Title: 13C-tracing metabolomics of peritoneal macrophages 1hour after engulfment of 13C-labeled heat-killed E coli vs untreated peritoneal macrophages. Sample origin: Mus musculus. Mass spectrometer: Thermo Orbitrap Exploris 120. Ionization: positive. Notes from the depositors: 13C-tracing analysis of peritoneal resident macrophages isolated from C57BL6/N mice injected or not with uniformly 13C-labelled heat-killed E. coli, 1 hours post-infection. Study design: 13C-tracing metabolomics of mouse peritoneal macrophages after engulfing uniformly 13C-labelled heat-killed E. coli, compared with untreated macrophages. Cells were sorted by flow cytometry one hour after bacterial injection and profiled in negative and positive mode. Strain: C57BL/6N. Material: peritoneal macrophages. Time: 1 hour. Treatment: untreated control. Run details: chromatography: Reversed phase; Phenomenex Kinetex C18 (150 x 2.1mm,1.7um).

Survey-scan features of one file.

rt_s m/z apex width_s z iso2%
164 167.129 3.7e5 2 - -
164 155.129 3.4e5 6 - -
164 482.405 3.4e5 3 1 -
164 165.113 3.2e5 2 - -
164 149.082 2.5e5 2 - -
164 161.082 2.3e5 1 - -
164 152.118 2.1e5 2 - -
164 526.432 1.8e5 6 1 -
164 179.093 1.7e5 1 - -
164 194.140 1.7e5 1 - -
164 109.076 1.5e5 2 - -
164 181.145 1.4e5 3 - -
164 178.109 1.4e5 2 - -
164 177.113 1.3e5 5 - -
164 175.098 1.3e5 4 - -
164 180.124 1.2e5 3 - -
164 160.074 1.1e5 3 - -
164 167.093 1.1e5 2 - -
164 206.140 1.0e5 10 - -
164 202.109 9.5e4 5 - -
164 176.093 9.1e4 7 - -
164 728.589 8.6e4 3 - -
164 165.077 8.5e4 3 - -
164 188.093 8.4e4 5 - -
164 166.097 8.2e4 5 - -
164 154.097 8.1e4 3 - -
164 200.093 7.4e4 5 - -
164 88.112 1.3e6 5 - -
165 443.334 1.4e6 3 1 -
165 438.379 6.3e5 3 1 -
165 487.361 3.3e5 4 1 -
165 790.577 8.7e4 9 - -
165 530.286 3.9e5 3 1 -
165 466.410 7.3e4 3 - -
165 377.326 4.1e5 3 1 -
165 422.384 3.1e5 3 1 -
165 195.123 8.0e4 3 - -
165 774.632 6.7e4 12 - -
166 101.035 8.2e5 1 - -
166 115.050 2.6e5 1 - -
166 376.342 9.5e4 3 - -
166 675.161 8.2e4 4 1 -
166 350.327 9.0e5 4 1 -
166 378.358 3.4e5 3 1 -
166 333.300 2.2e5 4 - -
166 141.983 9.8e4 35 - -
166 670.206 7.6e4 4 1 -
166 311.256 2.6e5 4 1 -
166 425.287 1.6e5 1 - -
166 224.989 9.2e4 22 - -
167 344.289 2.0e5 27 - -
167 184.073 1.1e5 25 - -
167 775.547 2.5e5 17 - -
167 450.379 2.3e5 2 1 -
167 455.334 8.9e4 2 - -
167 568.340 7.1e4 6 - -
168 554.176 3.7e5 2 1 26
168 559.132 3.6e5 2 1 25
168 371.101 1.4e5 2 - -
168 519.139 7.5e4 1 - -
168 454.293 7.4e4 4 - -
168 132.531 1.9e5 37 - -
168 110.522 9.7e4 3 - -
168 703.476 1.7e5 2 1 -
169 368.425 1.1e6 5 1 3
169 352.291 5.3e5 29 - -
169 124.087 1.4e6 2 - -
169 110.071 1.4e6 2 - -
169 87.092 1.3e6 1 - -
169 99.056 1.3e6 1 - -
169 113.071 1.2e6 2 1 -
169 126.103 1.1e6 2 - -
169 128.118 1.1e6 2 - -
169 101.071 1.0e6 2 - -
169 97.076 9.2e5 2 - -
169 111.092 7.9e5 2 - -
169 112.087 6.6e5 2 - -
169 153.113 4.5e5 2 - -
169 122.071 4.3e5 2 - -
169 151.098 3.1e5 3 - -
169 95.061 1.8e5 2 - -
169 76.039 1.7e5 1 - -
169 115.087 1.4e5 4 - -
170 140.082 3.6e5 4 - -
170 107.061 1.6e5 5 - -
170 200.972 1.3e5 37 - -
170 108.068 8.7e4 12 - -
170 545.876 7.4e4 2 - -
171 700.528 2.3e5 28 - -
171 333.300 1.9e5 2 - -
171 78.175 1.7e5 29 - -
171 78.287 6.9e4 30 - -
171 101.071 9.7e5 1 - -
171 553.390 4.7e5 4 1 -
171 74.060 3.4e5 1 - -
171 705.582 3.0e5 24 - -
171 377.229 2.8e5 2 1 -
171 399.211 2.5e5 2 1 -
171 523.863 9.4e4 2 - -
171 531.408 2.7e5 6 1 -
171 694.466 7.8e4 7 1 -
172 725.532 1.1e6 16 - -
172 110.522 1.0e5 5 - -
172 501.849 9.9e4 2 - -
172 779.579 9.6e4 25 - -
172 534.319 7.0e4 4 - -
172 431.183 5.8e5 2 1 12
172 524.372 1.1e5 10 1 -
172 701.531 1.0e5 26 - -
172 596.510 7.6e4 3 - -
172 126.103 1.4e6 2 1 -
172 112.087 8.9e5 2 - -
172 99.092 4.5e5 3 - -
172 138.103 3.5e5 3 - -
172 129.066 2.7e5 2 - -
172 70.065 2.3e5 3 - -
172 409.201 2.1e5 2 1 -
172 95.061 2.0e5 2 - -
172 109.076 1.8e5 3 - -
172 115.087 1.6e5 2 - -
172 176.120 1.6e5 1 - -
172 142.134 1.2e5 2 - -
172 137.082 1.2e5 2 - -
172 127.087 8.5e4 6 - -
173 550.150 4.4e5 5 - -
173 80.504 1.2e5 16 - -
173 477.359 8.5e4 1 - -
173 482.314 7.7e4 1 - -
173 425.135 1.6e5 8 1 -
173 479.836 1.1e5 2 2 -
173 297.290 9.6e4 1 - -
173 101.035 7.1e5 2 - -
173 84.064 1.5e5 2 - -
173 380.223 8.2e4 3 - -
173 154.097 6.8e4 12 - -
173 152.082 6.5e4 6 - -
173 99.056 1.4e6 1 - -
173 124.087 1.3e6 1 - -
173 97.076 1.0e6 1 - -
173 113.071 9.1e5 1 - -
173 111.092 8.5e5 1 - -
173 122.071 5.5e5 2 - -
173 136.087 3.0e5 2 - -
173 551.146 2.5e5 5 1 -
173 98.072 1.7e5 2 - -
173 223.064 1.7e5 5 - -
173 457.823 1.1e5 2 2 -
173 297.082 9.2e4 5 - -
174 549.150 9.3e5 5 - -
174 327.093 2.7e5 5 - -
174 398.174 1.4e5 8 - -
174 232.182 1.1e5 3 - -
174 557.439 6.6e4 2 - -
175 350.109 1.4e5 5 - -
175 282.279 4.9e5 2 1 -
175 573.128 1.3e5 3 - -
175 571.132 4.2e5 3 - -
176 110.071 1.1e6 1 - -
176 101.071 7.9e5 1 - -
176 111.092 6.7e5 1 - -
176 153.113 6.0e5 1 - -
176 151.098 3.2e5 1 - -
176 86.080 1.9e5 2 - -
176 115.050 1.9e5 2 - -
176 99.056 1.2e6 1 - -
176 113.071 1.0e6 1 - -
176 97.076 8.2e5 1 - -
176 101.035 6.7e5 2 - -
176 113.108 2.6e5 4 - -
176 95.061 1.8e5 2 - -
176 170.093 7.1e4 2 - -
176 572.132 2.2e5 3 - -
176 566.176 1.8e5 3 1 -
176 457.350 1.6e5 4 - -
176 768.493 6.7e4 29 - -
177 513.413 8.1e4 3 1 -
177 408.368 1.6e5 2 - -
177 792.554 4.7e5 20 1 -
177 753.563 3.0e5 33 - -
177 726.540 2.2e5 8 - -
177 716.552 1.3e5 2 1 -
177 721.507 1.1e5 1 - -
177 392.373 7.6e4 2 - -
177 369.298 6.2e5 3 1 -
177 746.510 4.4e5 22 1 -
177 364.342 1.6e5 2 1 -
177 112.520 9.5e4 1 - -
178 90.977 6.6e5 6 - -
178 325.271 1.2e5 2 - -
178 677.481 1.1e5 1 1 -
178 110.522 1.1e5 4 - -
178 672.526 1.4e5 2 1 -
178 282.279 6.0e5 2 1 -
178 167.129 2.7e5 2 - -
179 628.500 2.2e5 2 1 -
179 633.455 1.7e5 2 1 -
179 469.386 7.9e4 3 - -
179 112.520 7.8e4 7 - -
179 708.512 4.4e5 13 1 13
179 447.347 9.7e4 4 - -
180 97.076 1.3e6 1 - -
180 110.071 1.3e6 1 - -
180 126.103 1.1e6 1 - -
180 101.071 1.0e6 1 - -
180 111.092 9.7e5 1 - -
180 101.035 7.4e5 1 - -
180 112.087 7.0e5 2 - -
180 122.071 5.7e5 1 - -
180 163.098 5.5e5 1 - -
180 140.082 5.0e5 1 - -
180 123.079 4.2e5 1 - -
180 99.092 4.1e5 1 - -
180 136.087 3.9e5 1 - -
180 113.107 3.2e5 1 - -
180 138.103 3.2e5 2 - -
180 584.473 3.1e5 2 1 -
180 95.061 3.1e5 1 - -
180 151.098 3.0e5 2 - -
180 140.118 2.6e5 2 - -
180 115.050 2.5e5 1 - -
180 101.108 2.3e5 2 - -
180 149.082 2.3e5 1 - -
180 96.068 2.1e5 1 - -
180 131.082 2.0e5 2 - -
180 107.061 1.8e5 1 - -
180 98.072 1.6e5 2 - -
180 109.076 1.6e5 2 - -
180 76.039 1.4e5 1 - -
180 125.071 1.4e5 1 - -
180 72.081 1.3e5 1 - -
180 150.103 1.2e5 2 - -
180 148.087 1.1e5 5 - -
180 84.064 1.1e5 2 - -
180 119.082 1.1e5 2 - -
180 137.082 9.2e4 2 - -
180 707.500 8.0e4 8 - -
180 160.074 7.9e4 2 - -
180 152.082 7.4e4 4 - -
180 170.093 7.4e4 3 - -
180 139.098 7.0e4 2 - -
180 589.429 2.3e5 2 1 -
180 209.154 7.0e4 2 - -
180 226.180 2.5e5 2 - -
180 228.196 1.5e5 2 - -
180 408.308 1.0e5 2 - -
181 540.447 3.7e5 2 1 -
181 545.403 3.3e5 2 1 -
181 457.329 1.2e5 2 - -
181 99.056 9.5e5 1 - -
181 124.087 1.1e6 1 - -
181 97.076 6.4e5 1 - -
181 167.129 2.9e5 1 - -
181 70.065 2.2e5 1 - -
181 501.376 5.2e5 2 1 -
181 496.421 2.9e5 2 1 -
181 110.522 1.1e5 1 - -
182 457.350 5.4e5 2 1 -
182 574.896 6.7e4 1 2 -
183 452.395 2.3e5 2 1 -
183 126.103 1.1e6 1 - -
183 97.076 9.4e5 1 - -
183 111.092 8.9e5 1 - -
183 101.071 7.4e5 1 - -
183 413.324 5.9e5 2 1 -
183 113.108 3.5e5 1 - -
183 155.129 3.3e5 1 - -
183 138.103 3.1e5 2 - -
183 408.368 2.1e5 2 1 -
183 70.065 1.9e5 2 - -
183 706.497 1.8e5 10 - -
183 101.108 1.7e5 1 - -
183 103.087 1.4e5 1 - -
183 181.145 1.1e5 2 - -
183 253.216 8.9e4 2 - -
183 128.082 7.1e4 1 - -
183 166.134 6.8e4 1 - -
183 99.056 1.2e6 1 1 -
183 124.087 1.2e6 1 - -
183 113.071 7.5e5 2 - -
183 95.061 1.6e5 2 - -
183 393.206 1.2e5 2 - -
183 72.081 1.1e5 2 - -
183 552.883 9.5e4 1 - -
183 160.074 7.7e4 4 - -
183 415.188 1.2e5 2 - -
184 369.297 4.7e5 2 1 -
184 228.196 2.5e5 2 - -
184 226.180 1.6e5 2 - -
184 244.191 1.5e5 2 - -
184 364.342 1.3e5 1 - -
184 530.870 1.3e5 1 2 -
184 528.393 7.3e4 1 - -
184 128.118 1.3e6 2 - -
185 832.584 7.2e5 1 1 -
185 752.521 5.6e5 1 1 -
185 680.481 5.5e5 12 1 11
185 663.454 5.3e5 12 1 -
185 594.207 2.0e5 3 1 -
185 114.066 1.8e5 51 - -
185 438.298 1.5e5 5 - -
185 610.202 1.5e5 3 - -
185 802.537 1.2e5 1 - -
185 689.560 1.1e5 25 - -
185 482.361 1.1e5 18 - -
185 711.542 9.9e4 1 - -
185 850.555 9.1e4 2 - -
185 76.160 7.8e4 2 - -
185 750.544 8.9e5 23 1 -
185 790.574 8.6e5 1 1 24
185 806.568 8.2e5 1 1 -
185 794.605 6.2e5 2 1 -
185 752.560 5.8e5 38 - -
185 816.589 5.3e5 1 1 -
185 728.521 5.0e5 1 1 -
185 742.573 3.8e5 1 1 -
185 830.568 3.6e5 1 1 -
185 835.667 3.2e5 1 1 -
185 796.584 3.1e5 2 1 -
185 140.068 3.1e5 2 - -
185 726.505 2.7e5 1 1 -
185 742.539 2.7e5 2 1 -
185 772.526 2.6e5 15 1 -
185 740.557 2.6e5 1 1 -
185 804.552 2.4e5 2 1 -
185 818.604 2.3e5 2 1 -
185 836.615 2.3e5 1 1 26
185 766.573 2.3e5 2 1 -
185 553.390 2.2e5 2 - -
185 86.952 2.1e5 1 - -
185 726.541 1.9e5 6 - -
185 504.343 1.9e5 1 - -
185 740.522 1.9e5 2 1 -
185 593.176 1.8e5 3 1 -
185 672.422 1.8e5 2 1 -
185 602.380 1.7e5 1 - -
185 794.570 1.7e5 2 - -
185 770.567 1.7e5 2 - -
185 828.552 1.5e5 1 1 -
185 858.599 1.4e5 1 1 -
185 856.584 1.4e5 2 1 -
185 778.537 1.3e5 2 - -
185 842.604 1.3e5 1 - -
185 798.621 1.2e5 1 - -
185 726.463 1.1e5 2 1 -
185 83.838 1.1e5 1 - -
185 809.651 1.1e5 2 - -
185 798.542 1.1e5 29 1 -
185 814.536 1.0e5 9 1 -
185 814.575 1.0e5 1 - -
185 854.568 9.9e4 1 - -
185 714.505 9.9e4 1 - -
185 87.064 9.8e4 1 - -
185 89.843 9.7e4 1 - -
185 546.488 9.6e4 7 1 -
185 631.440 9.3e4 1 - -
185 86.729 9.3e4 1 - -
185 575.125 8.4e4 2 - -
185 714.542 8.2e4 1 - -
185 85.399 8.1e4 1 - -
185 587.106 7.9e4 3 - -
185 80.618 7.6e4 1 - -
185 763.603 7.5e4 6 - -
185 395.220 7.2e4 2 - -
185 822.600 7.0e4 2 - -
185 202.078 1.4e6 23 - -
185 67.042 8.9e4 31 - -
185 508.857 7.2e4 2 2 -
185 412.189 1.3e5 4 - -
185 112.520 7.5e4 10 - -
186 615.158 1.2e5 4 1 36
186 587.413 1.0e5 2 - -
186 394.239 9.0e4 3 - -
186 749.180 7.0e4 4 - -
186 367.336 1.4e6 5 1 -
186 163.098 5.0e5 4 - -
186 194.140 2.2e5 3 - -
186 192.124 2.2e5 3 - -
186 161.082 2.1e5 3 - -
186 179.129 2.1e5 3 - -
186 181.145 1.7e5 3 - -
186 177.113 1.6e5 3 - -
186 180.124 1.5e5 3 - -
186 175.098 1.3e5 3 - -
186 486.844 1.2e5 2 - -
186 176.093 9.5e4 4 - -
186 166.134 8.7e4 6 - -
186 160.074 8.6e4 4 - -
186 188.093 8.5e4 2 - -
186 219.135 7.4e4 2 - -
186 489.322 7.3e4 2 - -
186 220.156 7.2e4 4 - -
186 484.366 6.7e4 1 - -
186 165.113 3.5e5 3 1 -
186 74.060 2.3e5 3 - -
186 149.082 2.1e5 3 - -
186 439.150 1.9e5 5 1 -
186 178.109 1.5e5 3 - -
186 190.109 1.4e5 3 - -
186 150.103 1.3e5 3 - -
186 167.093 8.9e4 4 - -
